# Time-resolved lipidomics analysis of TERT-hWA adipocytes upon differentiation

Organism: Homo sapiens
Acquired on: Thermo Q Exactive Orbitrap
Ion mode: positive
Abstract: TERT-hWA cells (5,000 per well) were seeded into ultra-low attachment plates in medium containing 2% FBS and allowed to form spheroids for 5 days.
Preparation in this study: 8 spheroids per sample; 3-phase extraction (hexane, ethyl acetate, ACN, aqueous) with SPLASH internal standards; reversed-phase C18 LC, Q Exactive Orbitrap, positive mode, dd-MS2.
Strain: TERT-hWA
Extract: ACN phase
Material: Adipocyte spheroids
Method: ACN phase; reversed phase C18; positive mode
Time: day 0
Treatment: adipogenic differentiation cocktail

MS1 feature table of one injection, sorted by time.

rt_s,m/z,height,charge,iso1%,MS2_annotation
100,357.1476,2.0e5,-,-,
100,372.2169,2.0e5,-,-,
100,369.3474,1.9e5,-,-,
111,312.2301,1.5e6,1,16,
111,463.3434,2.5e5,-,-,
111,548.3472,2.1e5,-,-,
111,533.3844,2.0e5,-,-,
111,460.2943,1.9e5,-,-,
111,485.3567,1.8e5,2,45,
111,504.3208,1.8e5,-,-,
114,279.1594,1.3e7,1,18,C16H23O4+
114,324.2172,9.9e6,1,20,C18H30NO4+
114,301.1413,4.5e6,1,18,
114,267.1723,4.0e6,1,13,C12H28O4P+
114,317.1153,5.4e5,-,-,
114,441.3303,2.7e5,2,46,
116,406.2804,5.9e6,1,22,
116,383.2043,3.1e6,1,20,
116,378.2490,2.0e6,1,20,
116,361.2223,1.9e6,1,21,Tributyl citrate; C18H32O7 [M+H]+
116,371.3271,5.0e5,-,-,C21H43N2O3+
116,259.1907,3.8e5,-,-,
116,399.1785,3.4e5,-,-,
116,304.2486,3.4e5,-,-,
116,419.3169,3.0e5,-,-,
116,820.6000,2.0e5,-,-,
119,399.2511,1.2e6,-,-,C18H40O7P+
119,273.1851,7.0e5,1,20,
119,300.2900,4.4e5,1,20,
119,444.3092,4.2e5,-,-,
119,318.2430,3.8e5,-,-,
119,776.5737,3.6e5,1,41,
121,732.5475,4.9e5,1,44,
124,688.5213,7.2e5,1,41,
124,570.4221,1.9e5,-,-,C28H60NO10+
127,414.1833,7.2e5,1,26,
127,352.3060,2.9e5,1,20,
127,526.3958,2.5e5,1,30,C26H56NO9+
127,426.3218,1.8e5,-,-,
127,386.1518,1.8e5,1,26,
129,644.4950,1.0e6,1,37,
129,482.3696,3.5e5,1,24,C24H52NO8+
129,322.2954,2.5e5,1,17,
129,332.3314,1.9e5,-,-,
129,722.5057,1.7e5,-,-,
132,600.4689,1.4e6,1,34,
132,308.2798,7.9e5,1,17,
132,336.3110,4.6e5,-,-,
132,291.2532,4.6e5,1,17,
132,678.4795,3.4e5,1,43,
135,556.4427,1.7e6,1,30,
135,438.3432,4.0e5,1,22,C22H48NO7+
135,434.1703,3.8e5,-,-,
135,374.2693,2.8e5,-,-,
135,389.1122,2.7e5,-,-,
135,329.2112,2.6e5,-,-,
137,348.2383,6.6e5,-,-,
137,634.4532,6.2e5,1,38,C33H64NO10+
137,376.2697,6.1e5,-,-,
137,292.2848,4.0e5,-,-,
137,394.3168,3.2e5,-,-,
137,353.1937,2.8e5,-,-,
137,264.2536,2.7e5,-,-,C14H34NO3+
137,269.2091,1.9e5,-,-,
140,512.4164,2.0e6,1,30,C26H58NO8+
140,590.4269,8.8e5,1,36,
143,468.3900,2.2e6,1,28,
143,448.2910,1.7e6,1,25,
143,546.4007,1.1e6,1,33,C29H56NO8+
143,403.2330,1.0e6,1,20,
143,425.2150,8.4e5,-,-,
143,378.3216,1.7e5,-,-,
148,424.3636,2.4e6,1,25,
148,502.3743,1.5e6,1,30,
151,373.2376,4.9e5,1,25,
151,486.3795,2.5e5,1,34,
151,441.3306,1.8e5,2,37,
153,380.3373,1.9e6,1,21,
153,458.3481,1.6e6,1,27,
153,408.3688,4.3e5,-,-,
153,363.3107,2.1e5,-,-,
156,414.3219,1.4e6,1,25,C23H44NO5+
156,326.3784,4.9e5,1,23,
156,442.3533,4.2e5,1,26,
156,776.5738,2.2e5,1,43,C38H82NO14+
156,353.2667,1.8e5,-,-,
159,314.3420,1.3e6,1,21,
159,336.3110,1.2e6,1,19,C18H42NO4+
159,364.3424,5.3e5,1,22,
159,319.2846,2.4e5,1,17,
161,370.2956,9.0e5,1,21,C21H40NO4+
161,482.3250,7.2e5,1,26,
161,398.3270,5.2e5,1,24,
161,284.3315,4.9e5,1,20,
161,732.5479,3.0e5,1,41,
164,343.2036,6.2e5,1,23,C18H32O4P+
164,388.2617,5.0e5,-,-,
164,688.5216,4.3e5,1,40,
164,320.3163,3.6e5,1,19,
164,331.2245,3.0e5,-,-,
164,354.3007,2.8e5,1,17,
164,326.2693,2.7e5,1,20,C19H36NO3+
167,644.4954,5.8e5,1,37,
172,600.4691,7.7e5,1,34,Polidocanol; C30H62O10 [M+NH4]+
174,556.4428,9.8e5,1,33,C28H62NO9+
177,408.2304,1.0e6,1,25,
177,251.0471,4.7e5,1,14,
177,363.1723,3.0e5,1,22,
177,408.3325,1.7e5,-,-,
180,512.4166,1.3e6,1,30,C26H58NO8+
180,402.3584,4.8e5,1,24,
185,468.3903,1.5e6,1,28,C24H54NO7+
185,399.3586,2.4e5,-,-,
185,364.3059,1.8e5,-,-,
190,424.3638,1.7e6,1,24,
190,530.3489,3.1e5,-,-,
196,380.3373,1.6e6,1,20,
196,508.1893,5.5e5,1,43,
196,480.1579,4.5e5,1,38,
196,463.1313,3.1e5,-,-,
196,363.3105,2.7e5,-,-,
199,496.3404,9.0e5,1,27,LPC 16:0; C24H50NO7P [M+H]+
201,529.4000,3.9e7,1,30,
201,336.3109,1.5e6,1,20,
201,319.2844,5.2e5,-,-,
204,528.3939,2.5e6,-,-,
204,551.3817,2.3e6,1,27,
204,376.2696,1.0e6,-,-,C19H38NO6+
204,404.3009,8.4e5,-,-,
204,522.3564,7.6e5,1,31,LPC 18:1; C26H52NO7P [M+H]+
204,364.3423,7.2e5,1,21,
204,350.3268,5.7e5,1,26,C19H44NO4+
204,381.2250,5.0e5,-,-,
204,619.3692,2.9e5,1,28,
204,529.3580,2.4e5,-,-,
204,529.3673,1.8e5,-,-,
207,378.3581,2.5e5,1,23,
209,487.3529,2.2e6,1,27,
209,275.2583,9.7e5,1,18,
209,292.2847,8.8e5,1,19,
209,320.3161,8.2e5,1,19,
209,297.2406,3.8e5,1,17,
209,636.4240,3.4e5,1,33,
209,358.2508,2.1e5,-,-,
212,359.2218,4.2e6,1,24,C22H31O4+
212,404.2799,1.4e6,-,-,
212,306.3005,3.7e5,1,17,
212,289.2739,2.8e5,-,-,C17H37O3+
212,420.3324,2.3e5,-,-,
215,315.2321,1.1e6,1,22,
215,334.3317,3.6e5,-,-,
217,394.3532,5.4e5,1,25,C21H48NO5+
220,654.3327,1.1e6,1,37,
220,682.3640,1.1e6,1,39,
220,360.3111,7.4e5,1,21,
220,315.2532,5.2e5,-,-,Dibutyl sebacate; C18H34O4 [M+H]+
220,535.3062,3.2e5,-,-,
220,332.2798,3.2e5,-,-,
220,337.2352,2.9e5,-,-,
220,659.2879,2.1e5,-,-,
220,517.2956,2.0e5,-,-,
220,637.3057,1.7e5,-,-,
223,380.2799,1.7e5,-,-,
228,336.1282,3.0e5,-,-,
231,342.3734,3.6e5,1,22,
236,672.5263,2.3e5,1,39,
236,312.3627,2.1e5,1,25,
239,404.3012,3.5e7,1,24,
239,432.3324,2.8e7,1,25,
239,409.2563,1.4e7,1,22,
239,425.2304,3.8e6,1,23,
239,271.1905,2.8e6,1,16,C15H27O4+
239,418.3167,5.0e5,1,25,
241,499.3424,3.7e6,1,36,C31H47O5+
241,544.4003,3.2e6,1,33,
241,521.3245,7.0e5,1,34,
241,481.3318,6.9e5,1,33,C31H45O4+
241,628.5000,3.4e5,1,35,C32H70NO10+
241,404.2734,2.0e5,-,-,
241,432.3017,1.8e5,-,-,
244,470.3249,2.8e5,-,-,
244,711.5059,2.1e5,2,68,
247,367.2271,2.1e6,1,26,C24H31O3+
247,412.2850,9.2e5,1,27,
247,374.2693,5.4e5,1,26,
247,584.4739,4.4e5,1,30,
247,402.3008,3.6e5,-,-,
249,689.4928,2.5e5,2,66,
252,540.4478,5.5e5,1,31,
252,667.4797,2.7e5,2,74,
255,645.4667,3.7e5,2,80,
255,430.3898,3.4e5,1,25,
258,623.4535,4.8e5,2,74,
260,496.4215,6.1e5,1,28,C26H58NO7+
260,601.4404,5.7e5,2,66,
260,546.3434,2.4e5,-,-,
263,554.1768,8.0e5,1,52,
263,582.2080,3.3e5,1,50,
266,452.3952,6.9e5,1,28,
266,579.4273,5.8e5,2,65,
268,557.4143,6.8e5,2,65,
268,587.3740,3.2e5,-,-,
268,622.4110,2.9e5,1,44,
268,256.2638,2.7e5,1,17,
268,605.3847,2.5e5,-,-,
271,535.4012,7.2e5,2,62,
271,530.3849,2.2e5,-,-,
274,408.3689,6.3e5,1,25,
276,513.3882,6.6e5,2,63,
279,524.3721,6.6e5,1,29,LPC 18:0; C26H54NO7P [M+H]+
279,491.3748,5.5e5,2,62,
282,364.3425,5.2e5,1,22,
282,392.3738,1.7e5,-,-,
284,469.3617,4.3e5,2,50,
287,431.3849,4.2e5,-,-,
287,447.3484,3.7e5,2,40,
287,876.6628,2.1e5,-,-,
290,303.2896,2.3e5,-,-,C18H39O3+
290,348.3475,2.2e5,-,-,
292,393.2900,2.7e5,1,17,
292,374.2220,2.4e5,-,-,
292,832.6363,2.2e5,-,-,
295,788.6103,2.6e5,1,39,C40H86NO13+
295,472.3791,2.0e5,-,-,
298,533.7188,1.9e5,3,59,
300,770.0491,1.8e5,2,49,
303,747.5347,2.8e5,2,86,
303,744.5839,2.0e5,1,54,C38H82NO12+
303,406.3296,1.9e5,1,26,
303,504.3684,1.7e5,-,-,
306,725.5213,3.1e5,2,84,
306,700.5575,2.6e5,1,36,
308,431.3848,6.9e5,1,23,
308,703.5083,4.9e5,2,69,
308,408.3096,4.3e5,1,25,
311,681.4953,5.9e5,2,65,
311,656.5313,2.2e5,-,-,
316,659.4821,5.3e5,2,76,
319,637.4689,5.7e5,2,77,
319,448.3214,3.7e5,-,-,
319,612.5049,2.0e5,-,-,
322,628.1954,9.7e5,1,51,
322,615.4559,6.6e5,2,60,
322,656.2269,2.0e5,1,54,
324,593.4428,6.5e5,2,69,
324,568.4789,1.7e5,-,-,
327,284.2950,7.4e5,1,19,
327,634.4472,5.3e5,1,45,
327,571.3793,3.0e5,-,-,
327,611.3711,2.1e5,-,-,
330,571.4296,5.9e5,2,64,
330,606.4159,2.2e5,-,-,
332,549.4165,5.8e5,2,59,
338,413.2666,1.3e7,1,27,
338,429.2407,2.6e6,1,27,
338,803.5437,1.2e6,1,60,
338,454.2933,5.2e5,1,35,
338,527.4034,3.6e5,2,64,
340,391.2846,2.4e7,1,27,
340,436.3425,2.3e7,1,30,C26H46NO4+
340,505.3897,3.5e5,2,43,
340,436.8708,1.8e5,-,-,
343,492.4052,6.6e5,1,40,
343,422.3269,5.0e5,1,27,C25H44NO4+
343,450.3581,2.8e5,1,26,
343,300.8956,2.6e5,1,18,
346,590.3975,5.2e5,1,38,
346,483.3773,2.3e5,-,-,
348,416.3737,9.6e6,1,27,
348,371.3158,8.0e6,1,23,Di(2-ethylhexyl) adipate; C22H42O4 [M+H]+
348,393.2980,5.8e6,1,24,
348,388.3425,4.0e6,1,23,C22H46NO4+
348,409.2719,8.2e5,1,24,
348,783.5749,5.1e5,1,45,
348,402.3579,2.4e5,1,30,
351,562.3663,2.9e5,-,-,
359,560.4234,2.5e5,1,37,
359,567.3217,1.7e5,1,34,
362,545.3397,3.5e5,-,-,
365,459.3027,8.0e5,1,30,
365,478.1784,2.9e5,1,42,
365,497.2587,2.5e5,1,28,
365,538.1454,2.1e5,1,48,
367,504.3606,3.7e6,1,32,
367,476.3294,2.5e6,1,32,
370,368.8830,2.1e5,-,-,
375,481.2847,8.0e5,1,31,
375,702.2144,7.0e5,1,55,
378,983.5657,2.6e5,1,62,
378,962.6358,1.8e5,1,55,
381,368.4254,5.2e5,1,26,
383,419.3160,1.7e6,1,27,
383,464.3741,1.5e6,1,30,
383,441.2980,1.3e6,1,29,
383,457.2720,3.3e5,1,35,
397,548.3870,1.4e6,1,34,
397,503.3290,1.0e6,1,33,
397,520.3556,6.2e5,1,33,
397,525.3112,2.0e5,-,-,
397,442.3319,1.7e5,1,44,
410,312.3264,2.7e5,1,21,
415,338.3420,9.2e5,1,22,
415,433.3319,6.3e5,1,29,
415,455.3138,6.2e5,1,27,
423,575.3741,2.4e5,-,-,
423,516.4268,2.3e5,1,34,
423,488.3954,2.1e5,1,31,
423,493.3508,1.8e5,1,30,
426,478.3899,7.1e5,1,29,
429,612.1642,2.6e5,1,56,
431,552.1976,9.9e5,1,44,
431,776.2332,5.5e5,1,73,
434,647.4229,1.7e5,-,-,
447,469.3295,4.7e6,1,30,
447,492.4054,4.4e6,1,33,
447,485.3034,1.1e6,1,31,
450,447.3473,5.3e6,1,29,
450,915.6694,1.9e5,1,59,
466,576.4056,3.7e5,1,43,
469,470.4212,3.3e5,1,31,
474,483.3453,6.3e5,1,34,
474,506.4213,5.0e5,1,35,
474,425.3632,4.2e5,1,29,
477,461.3633,5.9e5,-,-,
492,516.4268,3.7e5,1,34,C29H54O6 [M+NH4]+
492,850.2523,3.5e5,1,73,
492,521.3823,2.9e5,1,30,C29H54O6 [M+Na]+
492,544.4582,1.8e5,1,37,
495,255.0590,2.1e5,-,-,
498,686.1830,1.8e5,1,61,
500,462.3623,2.7e5,1,25,
500,467.3173,2.1e5,1,29,
500,490.3931,1.9e5,1,29,
503,626.2164,1.3e6,1,56,
508,847.6046,3.8e5,1,40,
508,675.5445,2.7e5,1,44,SM 32:1;O2; C37H75N2O6P [M+H]+
511,553.3907,4.6e5,1,37,
511,531.4088,3.1e5,1,39,
516,701.5602,4.0e5,1,45,SM 34:2;O2; C39H77N2O6P [M+H]+
522,704.5233,2.3e5,1,43,PC 30:1; C38H74NO8P [M+H]+
525,759.5884,4.1e6,1,42,
525,570.5479,1.1e6,1,38,
525,764.5437,8.1e5,1,39,
525,742.5626,5.3e5,1,42,
525,755.5580,3.7e5,-,-,
525,758.5836,2.5e5,-,-,
525,854.5134,1.7e5,1,46,
527,786.5258,4.4e5,1,43,
530,730.5391,4.6e5,1,45,PC 32:2; C40H76NO8P [M+H]+
530,1194.8200,2.4e5,1,92,
541,806.5703,8.8e5,1,56,PC 38:6; C46H80NO8P [M+H]+
546,780.5547,7.7e5,1,49,PC 36:5; C44H78NO8P [M+H]+
551,756.5552,4.0e5,1,43,PC 34:3; C42H78NO8P [M+H]+
551,689.5600,3.1e5,1,40,
554,904.5921,1.0e6,1,53,
554,909.5473,2.7e5,1,40,
554,924.2712,2.3e5,1,90,
565,718.5388,2.1e5,1,46,
570,752.4895,1.3e6,1,53,
570,353.2478,4.4e5,1,27,
570,547.4000,3.7e5,1,36,
570,443.2797,3.1e5,1,31,
570,569.3821,3.1e5,1,34,
570,544.4580,2.8e5,1,32,C31H58O6 [M+NH4]+
570,744.5544,2.6e5,1,45,C41H78NO8P [M+H]+
570,832.5860,2.1e5,1,51,PC 40:7; C48H82NO8P [M+H]+
570,549.4134,2.1e5,1,33,
570,383.2219,2.1e5,-,-,
570,757.4447,1.7e5,-,-,
573,700.2351,6.1e5,1,58,
581,536.1661,1.7e6,1,46,
588,748.5278,1.7e5,1,48,
591,738.6473,1.7e7,1,46,
591,703.5753,6.3e6,1,44,
591,760.6288,1.9e6,1,49,
591,737.6411,7.5e5,-,-,
591,722.5126,4.3e5,1,46,C41H73NO7P+
591,828.6164,3.0e5,1,44,
594,808.5852,2.8e6,1,50,
594,782.5696,2.3e6,1,49,
594,706.5387,1.2e6,1,41,PC 30:0; C38H76NO8P [M+H]+
594,725.5573,6.5e5,1,44,
594,834.6009,4.5e5,1,52,PC 40:6; C48H84NO8P [M+H]+
594,739.5972,2.6e5,1,39,
594,830.5673,2.3e5,1,50,
597,804.5513,2.1e5,1,48,
602,766.5388,5.2e5,1,45,C43H77NO8P+
605,732.5543,4.1e6,1,45,
608,758.5694,5.1e6,1,46,C42H81NO8P+
608,784.5846,3.2e6,1,48,
608,780.5512,3.9e5,1,49,C42H80NO8P [M+Na]+
613,998.2888,1.7e5,1,95,
621,509.5043,5.4e5,1,32,C32H65N2O2+
621,554.5616,2.5e5,1,34,
621,531.4864,2.3e5,1,34,
621,748.5277,2.1e5,1,62,
626,705.5909,1.2e6,1,41,SM 34:0;O2; C39H81N2O6P [M+H]+
626,810.5986,1.0e6,1,41,
629,776.0961,1.4e6,1,15,
629,753.6842,9.4e5,1,41,
